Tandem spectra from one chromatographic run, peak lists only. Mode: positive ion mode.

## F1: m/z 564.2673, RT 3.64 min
{"peaks": {"110.071": 156, "120.081": 204, "129.104": 338, "136.075": 266, "159.090": 204, "166.088": 157, "173.127": 132, "201.123": 191, "215.139": 130, "217.082": 686, "217.134": 173, "226.155": 529, "229.154": 305, "237.121": 212, "245.079": 620, "245.127": 129, "253.118": 160, "265.119": 263, "296.194": 145, "299.171": 234, "300.172": 148, "316.183": 137, "318.126": 133, "328.114": 227, "332.160": 218, "346.126": 327, "355.193": 275, "415.252": 220, "427.229": 148, "445.241": 216, "446.242": 176, "491.179": 152, "509.189": 171, "520.276": 999, "521.278": 342, "562.321": 813}}

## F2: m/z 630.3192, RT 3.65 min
{"peaks": {"129.102": 242, "136.076": 999, "201.123": 197, "226.117": 157, "229.154": 403, "249.124": 278, "265.119": 330, "272.174": 283, "281.148": 817, "283.141": 242, "293.113": 194, "300.165": 262, "315.165": 145, "328.218": 180, "387.150": 193, "390.199": 161, "399.220": 253, "413.240": 216, "421.209": 185, "428.251": 180, "434.730": 172, "435.231": 175, "472.240": 318, "490.248": 356, "500.236": 256, "506.261": 243, "512.298": 231, "557.778": 147, "563.289": 236, "571.784": 148, "572.280": 192, "584.271": 155, "621.814": 151, "628.320": 243, "628.392": 152, "630.319": 761}}

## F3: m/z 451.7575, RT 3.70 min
{"peaks": {"86.094": 45, "110.071": 47, "118.089": 50, "120.079": 211, "129.101": 87, "136.075": 45, "143.079": 67, "143.116": 71, "157.105": 36, "166.085": 38, "171.111": 43, "173.127": 999, "174.130": 98, "185.055": 39, "185.102": 50, "195.108": 55, "199.179": 56, "201.123": 216, "226.151": 36, "227.173": 43, "229.154": 54, "230.074": 89, "236.145": 45, "237.131": 109, "254.160": 196, "281.112": 81, "284.153": 46, "293.160": 47, "302.169": 118, "351.700": 94, "373.229": 82, "384.200": 97, "401.226": 151, "402.232": 52, "417.244": 69, "449.234": 58}}

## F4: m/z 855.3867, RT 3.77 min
{"peaks": {"182.082": 48, "239.102": 111, "263.137": 43, "293.113": 111, "295.158": 35, "350.137": 85, "351.134": 44, "368.143": 210, "374.207": 42, "375.119": 43, "483.227": 35, "503.251": 70, "513.194": 36, "530.241": 35, "530.588": 50, "531.205": 232, "532.210": 68, "590.783": 69, "671.807": 48, "672.307": 45, "676.341": 36, "736.333": 168, "736.843": 189, "737.338": 46, "741.342": 294, "742.348": 147, "764.851": 89, "765.371": 55, "765.848": 56, "846.885": 61, "851.432": 49, "852.421": 61, "852.461": 47, "853.409": 127, "853.512": 80, "855.385": 999}}

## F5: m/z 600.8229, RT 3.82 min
{"peaks": {"116.070": 484, "120.081": 344, "129.103": 317, "136.075": 325, "166.087": 579, "201.122": 508, "215.140": 562, "226.119": 354, "229.117": 496, "229.153": 999, "235.105": 341, "263.140": 265, "297.191": 624, "323.170": 374, "325.182": 292, "333.683": 335, "341.176": 272, "357.175": 380, "358.161": 656, "359.168": 339, "371.191": 332, "382.212": 730, "382.718": 552, "421.223": 293, "431.232": 368, "438.237": 498, "444.262": 828, "452.244": 293, "471.244": 320, "472.250": 816, "517.272": 344, "535.285": 653, "536.283": 274, "569.307": 414, "570.307": 307, "598.396": 344}}

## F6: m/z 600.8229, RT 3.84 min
{"peaks": {"116.070": 999, "120.082": 226, "129.103": 220, "136.075": 227, "212.104": 202, "215.137": 396, "226.115": 272, "227.099": 217, "229.118": 266, "229.152": 356, "242.149": 208, "243.135": 285, "261.159": 228, "297.191": 460, "323.170": 382, "324.160": 203, "325.188": 268, "333.682": 579, "334.182": 190, "357.174": 193, "358.161": 362, "359.170": 254, "382.211": 451, "382.711": 245, "430.737": 360, "438.232": 283, "444.260": 819, "472.255": 998, "473.263": 218, "483.285": 190, "503.290": 215, "535.285": 605, "536.296": 250, "569.306": 373, "570.320": 252, "600.825": 195}}

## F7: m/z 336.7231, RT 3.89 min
{"peaks": {"86.098": 100, "87.102": 30, "110.072": 40, "112.087": 135, "120.081": 94, "127.084": 39, "130.064": 48, "132.103": 160, "140.082": 73, "143.114": 33, "154.098": 47, "155.080": 43, "157.104": 61, "159.093": 27, "169.109": 204, "169.134": 38, "183.152": 33, "186.135": 72, "187.141": 71, "192.152": 29, "197.102": 242, "198.102": 46, "214.129": 300, "215.132": 80, "231.155": 42, "233.147": 30, "268.167": 50, "282.190": 282, "283.193": 60, "299.217": 999, "300.220": 226, "309.199": 59, "310.186": 59, "326.228": 143, "327.213": 276, "328.219": 93}}

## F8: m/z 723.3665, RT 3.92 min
{"peaks": {"86.097": 203, "120.078": 228, "130.064": 232, "159.088": 261, "166.093": 209, "185.164": 999, "201.122": 545, "213.159": 930, "215.140": 374, "216.100": 192, "229.115": 244, "229.154": 230, "230.156": 235, "247.132": 199, "263.140": 358, "397.200": 208, "429.241": 213, "443.246": 287, "456.277": 230, "489.304": 208, "496.281": 292, "542.273": 244, "596.334": 207, "598.801": 249, "607.808": 502, "608.328": 214, "622.339": 202, "689.115": 289, "689.324": 274, "689.520": 403, "689.715": 192, "703.377": 185, "720.303": 226, "720.382": 537, "721.363": 416, "723.362": 888}}

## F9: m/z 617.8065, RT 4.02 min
{"peaks": {"86.098": 173, "120.082": 115, "129.101": 279, "132.101": 103, "136.075": 107, "187.073": 93, "201.087": 126, "202.078": 99, "215.138": 215, "226.158": 169, "229.155": 164, "230.077": 622, "242.150": 85, "243.134": 999, "244.138": 175, "245.080": 119, "258.108": 120, "260.195": 135, "297.159": 82, "314.206": 107, "338.206": 131, "343.163": 384, "356.219": 114, "357.215": 127, "358.158": 270, "371.200": 86, "373.167": 89, "374.225": 343, "375.226": 122, "391.233": 153, "458.266": 83, "467.248": 90, "485.258": 181, "486.252": 93, "615.349": 680, "617.810": 128}}

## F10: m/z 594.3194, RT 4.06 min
{"peaks": {"84.082": 58, "102.057": 63, "104.054": 81, "120.082": 157, "129.100": 150, "132.101": 82, "136.076": 68, "147.110": 88, "159.090": 80, "167.085": 64, "197.130": 66, "205.095": 78, "207.112": 61, "215.138": 135, "229.116": 55, "229.154": 307, "262.121": 55, "263.131": 53, "268.167": 67, "270.180": 68, "278.156": 160, "283.140": 58, "300.155": 64, "313.186": 56, "315.171": 63, "316.148": 198, "318.181": 94, "367.229": 133, "385.227": 65, "401.233": 66, "430.167": 55, "554.286": 76, "591.005": 171, "591.331": 144, "591.671": 65, "594.318": 999}}

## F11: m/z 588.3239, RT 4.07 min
{"peaks": {"120.080": 556, "121.084": 103, "129.101": 84, "136.077": 79, "159.089": 98, "166.084": 100, "199.182": 115, "201.124": 107, "214.118": 91, "215.140": 256, "226.119": 91, "227.174": 197, "229.119": 148, "229.156": 172, "231.097": 229, "233.164": 999, "234.167": 302, "245.187": 155, "247.143": 99, "261.159": 568, "302.153": 172, "318.178": 107, "342.203": 124, "344.181": 695, "358.274": 92, "360.156": 79, "429.268": 85, "457.264": 250, "458.252": 120, "460.253": 191, "515.788": 79, "516.291": 97, "573.335": 367, "574.338": 142, "579.837": 82, "588.326": 539}}

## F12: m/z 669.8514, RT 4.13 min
{"peaks": {"120.079": 195, "129.101": 100, "159.089": 104, "187.146": 59, "203.111": 60, "212.140": 98, "214.116": 88, "215.139": 61, "227.103": 66, "229.155": 130, "237.132": 205, "263.139": 999, "264.141": 81, "276.123": 83, "311.169": 74, "313.153": 287, "314.163": 83, "318.177": 67, "323.167": 133, "328.196": 97, "329.147": 198, "332.211": 90, "355.273": 75, "374.165": 68, "376.183": 58, "442.229": 82, "443.241": 84, "539.244": 112, "585.311": 99, "588.322": 88, "656.404": 97, "667.340": 132, "667.395": 305, "667.849": 211, "668.338": 170, "669.850": 74}}

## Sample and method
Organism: Homo sapiens
Instrument: maXis
Preparation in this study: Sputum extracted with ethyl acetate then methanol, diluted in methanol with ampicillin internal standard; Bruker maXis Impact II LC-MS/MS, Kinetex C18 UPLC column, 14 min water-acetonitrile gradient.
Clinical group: cystic fibrosis
Extract: ethyl acetate and methanol
Material: sputum
Method: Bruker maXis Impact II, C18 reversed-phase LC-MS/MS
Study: Longitudinal CF Sputum Samples
Keywords: Cystic Fibrosis
MassIVE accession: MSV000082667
